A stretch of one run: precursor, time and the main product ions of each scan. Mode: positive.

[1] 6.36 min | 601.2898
[155.014,9018]
[183.111,7541]
[220.060,7706]
[291.157,7706]
[307.121,9999]
[335.121,8032]
[431.822,8849]
[446.130,7867]
[575.615,9838]
[599.243,7867]

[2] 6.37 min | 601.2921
[171.108,9810]
[201.101,8331]
[232.123,9254]
[289.158,8515]
[293.127,8515]
[302.930,9438]
[338.127,8331]
[361.873,9999]
[397.179,8142]
[426.146,8331]

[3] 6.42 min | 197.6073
[129.061,9999]
[138.069,3703]
[156.077,8334]
[156.958,4567]
[165.083,7900]
[174.977,5122]
[176.990,3518]
[177.087,6235]
[194.917,3642]
[195.899,3332]

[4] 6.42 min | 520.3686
[99.042,1482]
[99.131,1452]
[184.072,9999]
[236.147,2507]
[311.870,1567]
[389.180,1452]
[406.203,1595]
[407.190,1452]
[431.271,1766]
[433.285,1824]

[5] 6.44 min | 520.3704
[104.107,4531]
[119.079,2593]
[156.042,1719]
[184.070,9999]
[185.075,2500]
[236.148,3156]
[242.282,1907]
[245.025,1625]
[431.278,2375]
[518.344,2156]

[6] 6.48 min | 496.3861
[184.073,1499]
[236.148,9999]
[237.150,1412]
[238.157,496]
[239.237,796]
[335.257,548]
[391.271,467]
[478.349,2140]
[479.369,727]
[480.358,554]

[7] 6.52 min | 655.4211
[127.041,1772]
[163.056,2275]
[239.235,3942]
[240.235,1825]
[257.245,1693]
[313.273,9999]
[314.271,1799]
[390.295,1983]
[391.196,1720]
[392.310,1904]

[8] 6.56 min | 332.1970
[133.096,3642]
[137.058,3501]
[152.982,3713]
[193.059,3427]
[204.909,3786]
[233.087,9999]
[260.153,3427]
[277.111,3501]
[282.940,3999]
[288.961,4714]

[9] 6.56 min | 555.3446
[95.081,2392]
[110.031,2440]
[194.126,2440]
[213.005,2536]
[239.234,8183]
[275.259,2440]
[289.154,9521]
[313.272,9999]
[314.267,3733]
[425.222,3015]

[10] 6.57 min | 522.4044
[130.091,4552]
[140.146,3732]
[184.071,8806]
[193.093,4254]
[236.154,6342]
[253.138,4552]
[263.121,5521]
[391.862,3956]
[433.286,9999]
[504.357,8579]

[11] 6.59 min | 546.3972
[104.106,3186]
[135.115,1992]
[184.074,9999]
[206.059,2351]
[236.146,4860]
[304.207,5297]
[312.036,2191]
[315.159,2112]
[350.987,2231]
[453.191,2112]

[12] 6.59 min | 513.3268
[109.096,7166]
[139.081,9999]
[163.104,7334]
[208.044,8666]
[233.077,7669]
[242.284,8164]
[255.014,9329]
[299.194,7334]
[466.301,7996]
[488.690,8164]

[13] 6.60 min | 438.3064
[169.117,7118]
[301.173,8032]
[320.399,9999]
[322.187,6816]
[352.275,6967]
[360.851,6967]
[363.192,6967]
[372.660,6665]
[429.856,6665]
[436.290,6967]

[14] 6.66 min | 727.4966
[133.084,8952]
[188.105,7368]
[333.229,7896]
[337.154,7720]
[349.244,6669]
[388.160,7896]
[438.987,9999]
[461.119,8600]
[626.016,7544]
[636.367,7544]

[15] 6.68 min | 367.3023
[95.086,6342]
[123.083,9999]
[167.140,5268]
[179.146,7743]
[193.157,5590]
[228.099,5375]
[251.053,5483]
[272.088,5268]
[321.279,5590]
[349.270,6772]

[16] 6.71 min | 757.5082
[141.100,9999]
[286.767,6717]
[347.173,6717]
[365.141,6717]
[407.181,7967]
[419.688,7967]
[487.306,6874]
[527.281,7342]
[578.926,8439]
[735.844,8124]

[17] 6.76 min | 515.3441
[45.984,9197]
[139.121,7730]
[193.164,6668]
[245.229,9999]
[263.218,7597]
[267.114,6402]
[337.267,9197]
[338.309,6801]
[377.145,6402]
[394.036,8001]

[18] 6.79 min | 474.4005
[113.001,1555]
[140.956,814]
[144.100,1323]
[145.100,915]
[183.156,915]
[235.290,945]
[236.146,9999]
[250.154,814]
[456.364,1119]
[458.376,1032]

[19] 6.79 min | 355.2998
[45.964,4343]
[109.100,9999]
[123.113,4179]
[133.100,4509]
[135.068,5000]
[147.111,4179]
[177.984,4426]
[195.125,4179]
[201.129,4589]
[298.959,4426]

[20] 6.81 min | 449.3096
[121.105,6293]
[170.014,7159]
[181.949,6786]
[255.061,6417]
[261.114,7279]
[365.145,9377]
[383.176,6666]
[389.003,6910]
[419.184,8021]
[447.291,9999]

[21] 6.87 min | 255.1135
[96.999,3376]
[119.084,3047]
[150.943,9335]
[154.942,4238]
[157.099,4304]
[168.960,9999]
[170.997,3376]
[182.100,3576]
[186.967,5629]
[215.941,3112]

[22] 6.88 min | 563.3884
[191.184,2362]
[214.146,3066]
[223.140,2512]
[270.316,6835]
[293.170,9999]
[294.171,4021]
[337.115,2763]
[389.283,2412]
[407.191,2612]
[561.324,2964]

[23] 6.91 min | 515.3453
[153.139,6977]
[156.962,9999]
[178.013,6394]
[227.789,6511]
[253.145,6744]
[293.177,9533]
[349.192,7209]
[411.947,7442]
[481.559,7093]
[483.179,6394]

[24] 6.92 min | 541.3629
[210.982,3234]
[270.312,9999]
[271.310,4294]
[301.152,2825]
[338.321,3530]
[368.453,2999]
[455.096,2999]
[475.197,3234]
[525.444,3353]
[538.620,2883]

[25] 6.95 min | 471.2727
[113.000,1891]
[131.084,1276]
[144.107,1822]
[145.095,1299]
[215.976,1207]
[236.148,9999]
[238.093,1207]
[303.242,1367]
[313.272,1867]
[456.363,2369]

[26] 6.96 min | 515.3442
[187.094,7735]
[250.174,7866]
[269.096,8935]
[273.291,7332]
[274.148,8401]
[315.187,7201]
[331.195,9999]
[334.131,7064]
[486.194,7735]
[511.342,7064]

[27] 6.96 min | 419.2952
[107.089,9463]
[176.075,9110]
[185.134,8926]
[251.160,8750]
[285.136,9999]
[293.121,8926]
[321.184,8926]
[326.276,9463]
[416.296,9823]
[417.305,9286]

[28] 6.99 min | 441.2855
[155.062,8486]
[175.010,9245]
[180.102,9813]
[238.975,8486]
[262.193,8300]
[291.231,9813]
[315.185,8864]
[401.807,8486]
[438.258,9999]
[439.332,9813]

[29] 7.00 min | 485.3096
[121.068,2934]
[186.115,3413]
[214.064,3532]
[236.918,2754]
[270.326,3413]
[291.234,3713]
[313.275,9999]
[371.196,3112]
[374.206,3054]
[418.876,2873]

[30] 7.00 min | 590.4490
[247.204,5000]
[249.180,5209]
[288.160,5834]
[294.851,5102]
[302.138,5209]
[315.078,5209]
[332.083,5102]
[349.181,9999]
[436.988,5000]
[492.278,5209]

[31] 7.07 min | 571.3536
[137.091,1477]
[201.138,1648]
[232.035,1505]
[279.153,3322]
[292.234,1562]
[293.171,8920]
[294.179,3095]
[301.140,9999]
[302.143,2697]
[303.150,1761]

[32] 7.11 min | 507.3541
[133.086,4511]
[237.150,5045]
[270.309,9999]
[288.169,4425]
[334.127,5221]
[386.882,4335]
[460.206,5664]
[475.283,4335]
[491.976,4778]
[504.076,4601]

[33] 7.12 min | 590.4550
[131.094,3693]
[133.085,9999]
[181.042,3125]
[247.203,6645]
[270.321,4033]
[283.190,3125]
[291.231,8520]
[301.139,6533]
[309.211,3239]
[319.164,3239]

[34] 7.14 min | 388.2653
[95.087,2658]
[131.080,3122]
[148.112,2773]
[176.108,3816]
[193.095,3178]
[212.123,2717]
[217.103,2832]
[276.119,3525]
[385.290,9999]
[386.291,8383]

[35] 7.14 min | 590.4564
[165.090,4545]
[175.143,4455]
[247.203,9999]
[249.085,4726]
[281.091,4455]
[291.229,8544]
[319.157,6000]
[321.206,4819]
[390.822,4545]
[469.956,4455]

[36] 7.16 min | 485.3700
[148.083,7870]
[152.111,9999]
[163.109,8525]
[165.091,9345]
[261.094,7870]
[294.328,7704]
[356.125,7870]
[365.166,7870]
[402.186,8197]
[448.293,8031]

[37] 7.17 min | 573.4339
[149.102,5048]
[186.118,4370]
[232.120,5341]
[272.912,5341]
[288.920,5146]
[293.166,9999]
[301.140,9418]
[383.168,4853]
[441.019,6601]
[485.323,6308]

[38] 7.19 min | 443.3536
[181.120,9999]
[247.217,7258]
[253.135,7119]
[298.209,8079]
[319.879,6437]
[339.258,6709]
[344.913,6709]
[355.265,6575]
[424.430,7119]
[441.354,6575]

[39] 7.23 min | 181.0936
[91.053,2275]
[97.010,2695]
[103.049,2395]
[107.048,9999]
[107.080,2634]
[108.055,6166]
[117.076,2455]
[135.092,2873]
[140.064,2455]
[142.953,2455]

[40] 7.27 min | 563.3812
[172.875,459]
[234.080,421]
[291.224,604]
[293.170,9999]
[294.110,589]
[294.173,3098]
[295.182,651]
[505.261,635]
[561.393,1117]
[563.374,436]

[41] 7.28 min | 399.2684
[93.054,3894]
[107.086,4834]
[114.087,3155]
[131.076,3155]
[209.021,3692]
[226.892,4968]
[231.081,3290]
[271.143,3357]
[285.080,3222]
[286.303,9999]

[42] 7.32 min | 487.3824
[207.059,9999]
[215.029,6858]
[217.091,6858]
[233.076,8145]
[278.113,8145]
[303.121,6716]
[309.114,7430]
[317.217,7000]
[390.854,9289]
[420.193,6858]

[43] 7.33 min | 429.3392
[179.066,7777]
[227.108,8888]
[232.928,7933]
[258.048,7933]
[280.898,9521]
[311.329,8727]
[312.284,8094]
[322.093,9999]
[372.859,8249]
[385.298,9838]

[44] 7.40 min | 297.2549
[96.960,7411]
[124.118,7758]
[133.100,9481]
[162.945,7587]
[165.111,8105]
[194.948,9481]
[197.055,8446]
[198.017,8446]
[216.904,7411]
[237.053,9999]

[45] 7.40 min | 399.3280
[114.094,9999]
[147.119,8631]
[147.900,5051]
[187.007,5051]
[231.073,7892]
[243.070,5051]
[248.094,5471]
[313.219,5471]
[357.115,5786]
[397.223,6104]

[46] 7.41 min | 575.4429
[208.107,2056]
[287.310,1936]
[293.121,2056]
[297.240,9999]
[298.237,2846]
[349.172,2332]
[363.215,1897]
[390.246,2371]
[539.439,1977]
[549.233,2056]

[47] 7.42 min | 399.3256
[107.085,7741]
[110.046,8229]
[148.110,7257]
[151.080,9515]
[181.046,7904]
[197.007,8067]
[197.160,9999]
[206.039,8547]
[336.720,7420]
[380.248,7420]

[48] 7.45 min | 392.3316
[149.097,2131]
[167.071,2054]
[203.195,3100]
[230.060,1860]
[252.148,1976]
[262.176,9999]
[269.122,1860]
[278.236,2093]
[324.065,2015]
[390.293,2131]

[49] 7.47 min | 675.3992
[130.064,1720]
[341.112,1317]
[349.177,9999]
[350.185,3845]
[351.182,2231]
[351.300,1371]
[367.929,1344]
[388.246,1639]
[419.238,1317]
[485.912,1398]

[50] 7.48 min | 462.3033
[178.117,4079]
[186.129,4160]
[208.126,6879]
[226.147,4880]
[229.119,4318]
[299.066,4318]
[349.172,9999]
[349.207,5517]
[350.159,5917]
[400.245,5039]

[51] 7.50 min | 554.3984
[187.127,5861]
[251.102,8386]
[286.342,6090]
[308.170,6322]
[309.152,7928]
[319.100,5744]
[429.201,5744]
[541.784,5744]
[551.319,9999]
[552.345,5632]

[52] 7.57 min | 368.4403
[111.046,4241]
[121.102,4001]
[137.053,5681]
[155.079,4642]
[156.174,9999]
[217.931,4722]
[256.290,4642]
[257.303,4081]
[313.190,4241]
[323.213,4161]

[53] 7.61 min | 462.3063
[119.088,6046]
[208.127,7906]
[253.233,6508]
[259.710,7210]
[281.221,6163]
[334.990,6280]
[335.158,6280]
[344.199,9999]
[403.291,6397]
[460.199,6046]

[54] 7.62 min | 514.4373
[78.064,3110]
[143.109,3278]
[174.076,4611]
[286.195,3833]
[294.881,3554]
[316.857,2944]
[342.263,9999]
[343.263,5331]
[398.327,4443]
[399.321,3667]

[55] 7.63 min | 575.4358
[117.085,7435]
[147.043,6922]
[181.083,8592]
[223.204,7948]
[251.116,6153]
[255.201,6028]
[294.161,6284]
[298.182,6666]
[303.217,9999]
[355.221,6797]

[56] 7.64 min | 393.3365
[127.999,2325]
[227.903,2325]
[262.176,4372]
[262.770,2883]
[267.162,2464]
[273.107,2325]
[276.189,9999]
[277.193,5117]
[304.171,2929]
[321.194,2325]

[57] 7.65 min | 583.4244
[135.119,8446]
[171.116,9486]
[175.136,9310]
[267.192,9486]
[289.164,8966]
[296.154,9831]
[329.183,8446]
[345.164,9310]
[510.617,9310]
[581.348,9999]

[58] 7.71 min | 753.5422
[175.031,1179]
[191.143,1307]
[248.041,1153]
[276.185,1410]
[388.244,9999]
[389.256,4204]
[391.261,1205]
[392.313,2153]
[413.064,1282]
[577.911,1538]

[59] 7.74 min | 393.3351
[122.060,3137]
[149.025,3017]
[150.082,2780]
[164.093,2959]
[173.127,3432]
[262.178,9999]
[263.184,3728]
[264.196,3017]
[276.190,6152]
[289.162,3017]

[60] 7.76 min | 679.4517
[166.126,8413]
[177.086,8575]
[184.079,9999]
[243.033,8095]
[298.833,7464]
[309.139,7938]
[356.025,8575]
[369.181,8413]
[377.270,9847]
[388.302,7938]

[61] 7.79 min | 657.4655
[267.121,9467]
[268.124,3835]
[323.181,9999]
[375.318,3496]
[415.180,8056]
[433.177,4370]
[471.245,4514]
[527.293,8691]
[527.305,6650]
[655.435,3640]

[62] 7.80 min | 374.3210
[89.008,8199]
[112.011,9344]
[121.046,8854]
[153.090,9344]
[172.112,9509]
[187.004,9179]
[193.078,7868]
[207.020,8358]
[289.191,8199]
[311.199,9999]

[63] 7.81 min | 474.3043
[119.047,3086]
[174.126,3086]
[202.119,9999]
[225.147,3767]
[238.137,5677]
[302.137,3951]
[329.205,3210]
[363.173,5677]
[369.286,3332]
[395.293,3086]

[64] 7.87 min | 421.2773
[149.095,3376]
[153.054,9999]
[206.114,3181]
[216.085,3247]
[253.070,3310]
[253.133,3310]
[271.095,3767]
[279.190,3117]
[285.189,3247]
[419.277,7533]

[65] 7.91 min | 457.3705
[107.076,5841]
[137.063,5504]
[208.067,5504]
[235.114,5616]
[248.051,5616]
[275.157,5616]
[343.188,9999]
[346.150,5841]
[349.219,7079]
[372.242,6400]

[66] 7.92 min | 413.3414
[113.054,4295]
[137.100,5286]
[153.057,9999]
[172.058,4295]
[176.945,4873]
[177.125,4295]
[183.038,4048]
[197.104,3966]
[205.154,4212]
[261.162,3966]

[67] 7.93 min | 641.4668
[167.173,4516]
[175.136,4919]
[226.956,3872]
[251.163,3872]
[283.191,4355]
[292.221,4033]
[334.169,4436]
[612.893,5566]
[639.393,9999]
[639.433,6288]

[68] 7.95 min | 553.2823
[109.100,6497]
[251.195,5975]
[252.167,7143]
[279.086,6105]
[327.045,6363]
[349.188,6105]
[377.327,6626]
[389.266,6884]
[504.295,6497]
[551.346,9999]

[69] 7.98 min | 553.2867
[119.083,5965]
[177.088,3948]
[228.983,4537]
[279.119,3864]
[308.187,3780]
[321.233,3780]
[473.285,3948]
[486.000,4621]
[550.566,4873]
[551.352,9999]

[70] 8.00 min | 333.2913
[95.085,843]
[137.133,1372]
[182.126,843]
[184.133,902]
[185.063,1117]
[224.128,9999]
[282.204,1000]
[311.189,961]
[331.207,1333]
[331.263,980]

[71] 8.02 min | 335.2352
[123.115,1859]
[171.043,1859]
[195.078,2230]
[199.065,2044]
[205.126,1747]
[224.127,9999]
[225.124,3010]
[270.207,2044]
[311.818,1747]
[330.300,1821]

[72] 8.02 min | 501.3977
[195.068,4087]
[205.129,4379]
[236.128,9999]
[281.045,3650]
[299.183,3795]
[332.289,4379]
[392.205,4451]
[481.907,4015]
[499.269,3578]
[499.357,4527]

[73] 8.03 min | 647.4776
[193.079,726]
[315.007,798]
[328.162,826]
[333.280,1695]
[335.176,1168]
[335.220,9999]
[336.225,2464]
[337.229,1097]
[377.335,755]
[381.192,712]

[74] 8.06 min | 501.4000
[165.085,9999]
[179.043,6383]
[201.081,5902]
[249.102,6141]
[262.841,6262]
[263.180,6865]
[289.181,6023]
[295.107,6141]
[401.268,6141]
[475.571,6023]

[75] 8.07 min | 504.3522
[186.080,6343]
[234.114,8815]
[236.129,8386]
[252.117,6343]
[289.181,6879]
[335.276,7956]
[444.309,8386]
[501.357,7523]
[502.323,9999]
[502.381,8275]

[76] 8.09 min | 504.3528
[165.090,9999]
[209.126,6881]
[239.088,5483]
[276.131,6668]
[390.203,5590]
[392.203,7313]
[444.310,8280]
[446.311,7313]
[458.303,5915]
[502.310,6022]

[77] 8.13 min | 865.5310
[351.241,1492]
[388.226,1728]
[421.262,2575]
[433.106,1559]
[465.227,1559]
[468.203,1526]
[517.296,1661]
[519.339,1492]
[553.258,9999]
[554.255,4643]

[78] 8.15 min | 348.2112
[173.121,1361]
[203.140,1633]
[219.170,9999]
[220.177,1732]
[297.104,1905]
[317.146,1782]
[318.118,1286]
[319.235,1286]
[335.151,3391]
[346.138,1387]

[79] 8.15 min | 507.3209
[151.073,2712]
[179.068,7992]
[197.079,9999]
[253.148,2641]
[325.270,3415]
[336.281,3274]
[348.194,2851]
[504.322,2500]
[505.335,5209]
[507.319,5737]

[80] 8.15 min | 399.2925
[122.038,1366]
[123.080,1959]
[125.056,1830]
[153.052,9999]
[154.058,2448]
[171.067,2423]
[286.308,1675]
[340.349,1340]
[360.153,1366]
[364.350,1366]

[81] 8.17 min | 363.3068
[123.076,4304]
[133.098,2973]
[137.102,3735]
[151.109,3291]
[179.139,9999]
[180.056,3481]
[180.145,5253]
[204.013,2973]
[251.167,3418]
[275.169,3164]

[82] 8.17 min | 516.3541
[163.080,4917]
[181.038,4917]
[243.948,4407]
[248.127,9999]
[249.120,4153]
[261.112,4831]
[266.134,5170]
[319.232,4407]
[344.182,6102]
[457.289,5085]

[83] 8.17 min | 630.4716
[108.082,4472]
[175.130,9838]
[250.133,5854]
[279.193,4797]
[313.712,4633]
[335.210,9999]
[389.260,7480]
[424.890,5039]
[447.275,4958]
[563.352,6586]

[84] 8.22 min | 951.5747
[390.697,2009]
[421.258,3706]
[422.259,2276]
[520.175,1920]
[531.182,2365]
[553.259,9999]
[554.262,3527]
[569.226,2856]
[580.708,2098]
[603.430,1964]

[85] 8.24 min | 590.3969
[277.171,9999]
[280.159,6113]
[335.218,5488]
[336.225,4931]
[337.191,4167]
[376.320,3889]
[387.290,3889]
[392.864,4028]
[587.388,5136]
[588.420,4514]

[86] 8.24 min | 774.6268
[134.999,2939]
[286.312,3554]
[376.265,2464]
[376.326,5356]
[377.281,2654]
[421.251,9999]
[422.259,3745]
[461.321,2558]
[547.377,2654]
[772.966,2558]

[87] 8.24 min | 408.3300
[111.046,2539]
[137.142,3005]
[148.110,9999]
[165.127,2383]
[176.100,5751]
[192.938,2486]
[194.967,2383]
[249.168,2486]
[253.145,2435]
[301.056,3056]

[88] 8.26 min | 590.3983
[223.089,6934]
[277.110,9999]
[277.179,7660]
[279.160,6772]
[291.135,4594]
[335.219,7015]
[431.245,5000]
[447.314,4918]
[531.320,6289]
[587.331,5239]

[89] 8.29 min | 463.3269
[109.063,6348]
[123.114,7026]
[128.954,6894]
[136.121,6348]
[151.095,7433]
[260.954,6486]
[277.145,9999]
[325.213,6894]
[401.312,6486]
[461.336,9591]

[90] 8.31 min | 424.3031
[142.998,5107]
[147.107,5532]
[171.030,5849]
[204.101,5532]
[222.115,5424]
[253.186,5214]
[288.103,5424]
[293.871,5214]
[313.196,9999]
[315.191,7021]

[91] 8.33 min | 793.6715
[184.072,5180]
[220.170,6044]
[221.173,8056]
[250.178,9999]
[266.126,3596]
[266.169,7411]
[389.306,3669]
[408.313,4748]
[413.266,3740]
[790.459,5107]

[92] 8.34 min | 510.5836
[115.072,6307]
[158.043,6307]
[230.166,6189]
[245.075,6070]
[254.134,6307]
[282.321,7259]
[492.555,8572]
[507.311,7734]
[508.338,7021]
[508.542,9999]

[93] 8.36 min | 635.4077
[309.145,5413]
[313.212,8991]
[331.221,9999]
[463.222,6788]
[552.279,5871]
[552.324,5687]
[555.405,6515]
[575.338,6238]
[607.254,6788]
[633.440,5780]

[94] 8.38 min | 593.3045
[237.178,4582]
[261.133,4665]
[313.202,8501]
[331.217,9999]
[333.240,5000]
[531.328,6749]
[533.253,8584]
[534.243,4582]
[590.376,9667]
[591.364,9585]

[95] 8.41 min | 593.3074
[151.148,4372]
[216.145,4593]
[295.184,6222]
[313.199,4223]
[331.212,6448]
[530.333,4296]
[531.348,5484]
[590.373,6594]
[591.358,9999]
[591.432,6077]

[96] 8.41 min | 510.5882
[193.066,6122]
[249.133,7651]
[258.272,9284]
[263.122,8673]
[266.139,8673]
[282.316,6325]
[429.320,7651]
[492.530,9999]
[493.541,7551]
[508.559,7040]

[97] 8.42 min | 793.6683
[220.166,2531]
[221.173,9999]
[222.180,2531]
[236.158,3205]
[250.175,7074]
[251.179,2065]
[266.173,3598]
[362.300,3142]
[406.286,1620]
[408.308,3283]

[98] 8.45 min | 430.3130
[177.088,2308]
[177.106,2262]
[187.023,2262]
[203.118,2670]
[318.166,9954]
[319.173,2895]
[373.228,4074]
[384.217,2262]
[427.337,9999]
[428.339,8052]

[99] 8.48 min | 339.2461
[134.101,3967]
[176.114,4206]
[211.028,3967]
[219.205,4126]
[295.196,9999]
[296.233,3889]
[307.108,4760]
[313.205,7221]
[314.212,5161]
[314.307,4760]

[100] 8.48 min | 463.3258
[95.093,3394]
[153.090,3333]
[194.114,3333]
[232.131,3333]
[306.205,3962]
[333.156,4967]
[351.180,6411]
[352.194,3710]
[461.316,3333]
[461.352,9999]

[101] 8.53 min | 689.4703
[117.094,3750]
[215.248,4541]
[221.176,7436]
[250.176,9999]
[304.123,3683]
[305.203,5854]
[432.034,3883]
[447.294,4604]
[561.361,4079]
[628.389,7366]

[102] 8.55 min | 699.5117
[102.110,7366]
[167.153,7765]
[186.124,6449]
[273.190,9999]
[309.132,6708]
[317.176,7107]
[380.171,7240]
[395.206,6841]
[445.169,6708]
[456.784,6708]

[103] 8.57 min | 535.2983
[204.135,9067]
[229.072,7673]
[251.123,9416]
[344.777,6745]
[351.357,7560]
[395.251,6628]
[435.293,9999]
[481.183,7560]
[508.284,8840]
[533.381,7325]

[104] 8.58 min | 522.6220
[109.065,9466]
[124.085,9466]
[169.089,8927]
[187.103,8927]
[221.131,8927]
[240.078,9466]
[274.131,9105]
[318.213,8750]
[364.217,9999]
[520.256,9644]

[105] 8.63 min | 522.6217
[163.074,9138]
[191.107,8106]
[246.133,9999]
[252.883,8277]
[264.155,8447]
[359.289,9138]
[385.992,8106]
[390.884,8277]
[480.297,9138]
[519.408,8106]

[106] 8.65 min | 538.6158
[109.100,5861]
[135.828,6206]
[220.147,5861]
[264.088,5861]
[282.323,7126]
[303.159,6436]
[327.140,6551]
[520.582,7126]
[536.330,7011]
[536.613,9999]

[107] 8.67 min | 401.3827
[109.100,9999]
[139.074,1825]
[145.040,1940]
[149.141,2091]
[159.128,2243]
[177.127,2015]
[191.139,2053]
[198.936,1825]
[199.001,1900]
[297.294,2091]

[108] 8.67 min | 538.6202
[176.075,6127]
[213.075,8600]
[256.256,6233]
[282.316,6770]
[425.214,8381]
[477.312,6989]
[478.443,7095]
[535.337,8275]
[536.315,6876]
[536.607,9999]

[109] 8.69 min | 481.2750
[109.101,5205]
[111.115,3884]
[274.124,4958]
[447.422,4462]
[464.508,6528]
[478.374,5039]
[479.241,5537]
[479.289,4711]
[479.328,4050]
[481.270,9999]

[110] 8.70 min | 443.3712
[132.979,1661]
[135.115,1763]
[137.056,1694]
[147.065,2203]
[311.140,1661]
[329.176,1627]
[345.268,1797]
[376.110,1661]
[398.160,1627]
[441.351,9999]

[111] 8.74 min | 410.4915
[84.961,7497]
[114.089,9498]
[123.089,8495]
[141.131,7998]
[221.104,8495]
[343.101,8662]
[345.165,9999]
[355.198,8997]
[376.438,7998]
[383.289,9999]

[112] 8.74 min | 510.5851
[211.061,5936]
[211.943,4137]
[254.292,9603]
[258.271,6324]
[282.313,5703]
[283.318,6324]
[286.310,5703]
[393.128,4059]
[492.561,9999]
[508.553,5155]

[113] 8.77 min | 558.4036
[195.148,8805]
[211.049,9999]
[220.929,7611]
[226.949,7759]
[254.201,7163]
[281.095,7611]
[385.283,7458]
[415.157,7310]
[446.243,9846]
[555.847,9402]

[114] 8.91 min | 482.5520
[109.098,3702]
[121.102,3859]
[123.047,3622]
[137.130,6458]
[149.131,3859]
[159.095,3702]
[234.126,4566]
[254.286,8271]
[258.278,9289]
[464.509,9999]

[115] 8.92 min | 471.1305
[104.133,1076]
[116.051,5712]
[128.145,1037]
[137.135,1056]
[172.115,9999]
[173.118,1389]
[174.111,1644]
[286.028,1017]
[343.222,998]
[357.197,1272]

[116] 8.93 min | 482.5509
[107.084,3619]
[135.119,4208]
[137.053,3223]
[166.166,3685]
[230.256,6710]
[231.257,4538]
[240.267,3881]
[258.278,9999]
[266.113,4014]
[480.503,3289]

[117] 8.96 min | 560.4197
[119.101,4152]
[151.076,4591]
[169.046,4528]
[197.076,9999]
[288.921,5286]
[391.202,4528]
[448.268,7297]
[557.397,4718]
[557.495,5033]
[558.389,5096]

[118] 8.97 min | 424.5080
[135.092,7542]
[219.161,8768]
[235.211,8416]
[251.122,7363]
[254.146,8416]
[324.326,8768]
[325.198,9999]
[335.225,7715]
[394.289,7715]
[404.252,9294]

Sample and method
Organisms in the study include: Acropora, Porites
Mass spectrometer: maXis
Preparation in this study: Tissue discs extracted in 70% methanol/30% water; Bruker maXis qTOF, water-acetonitrile gradient with 0.1% formic acid, 0.5 ml/min, positive mode data-dependent MS/MS.
Material: coral or algae tissue disc
Method: maXis qTOF positive mode
Transect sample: E
Extract: 70% methanol
Setting: Starbuck island
Title: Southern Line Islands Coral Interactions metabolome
